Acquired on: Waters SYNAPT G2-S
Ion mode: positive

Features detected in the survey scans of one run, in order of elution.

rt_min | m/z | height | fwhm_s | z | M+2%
2.37 | 167.118 | 2.7e3 | 20 | - | -
2.37 | 314.581 | 2.2e3 | 24 | - | -
2.37 | 305.576 | 2.1e3 | 29 | - | -
2.37 | 361.092 | 1.9e3 | 32 | - | -
2.37 | 159.065 | 1.6e3 | 29 | - | -
2.37 | 398.077 | 1.1e3 | 24 | - | -
2.37 | 332.582 | 9.9e2 | 24 | - | -
2.37 | 381.590 | 8.8e2 | 17 | - | -
2.37 | 800.189 | 8.8e2 | 20 | - | -
2.37 | 176.066 | 7.7e2 | 20 | - | -
2.37 | 182.080 | 6.3e2 | 24 | - | -
2.45 | 223.107 | 4.7e3 | 24 | - | -
2.45 | 813.157 | 3.2e3 | 25 | 1 | -
2.45 | 245.160 | 3.2e3 | 24 | - | -
2.45 | 819.172 | 3.2e3 | 24 | 1 | 22
2.45 | 828.119 | 2.5e3 | 24 | 1 | -
2.45 | 388.108 | 2.2e3 | 29 | 2 | -
2.45 | 535.186 | 1.8e3 | 29 | - | -
2.45 | 757.198 | 1.7e3 | 24 | 1 | -
2.45 | 841.154 | 1.7e3 | 24 | - | -
2.45 | 281.566 | 1.6e3 | 24 | - | -
2.45 | 389.071 | 1.5e3 | 24 | - | -
2.45 | 136.931 | 1.4e3 | 58 | - | -
2.45 | 835.141 | 1.4e3 | 24 | - | -
2.45 | 386.098 | 1.1e3 | 25 | - | -
2.45 | 407.080 | 1.1e3 | 20 | - | -
2.45 | 331.160 | 1.0e3 | 17 | - | -
2.45 | 341.587 | 9.8e2 | 20 | - | -
2.45 | 313.083 | 9.5e2 | 24 | - | -
2.45 | 562.124 | 8.9e2 | 20 | - | -
2.45 | 352.088 | 7.7e2 | 20 | - | -
2.45 | 195.911 | 7.7e2 | 29 | - | -
2.45 | 388.053 | 7.2e2 | 20 | - | -
2.45 | 481.152 | 6.8e2 | 24 | - | -
2.45 | 274.091 | 6.6e2 | 29 | - | -
2.45 | 144.065 | 6.1e2 | 29 | - | -
2.45 | 238.070 | 5.6e2 | 20 | - | -
2.45 | 529.159 | 5.3e2 | 29 | - | -
2.45 | 308.217 | 5.2e2 | 20 | - | -
2.51 | 439.047 | 5.3e3 | 12 | - | -
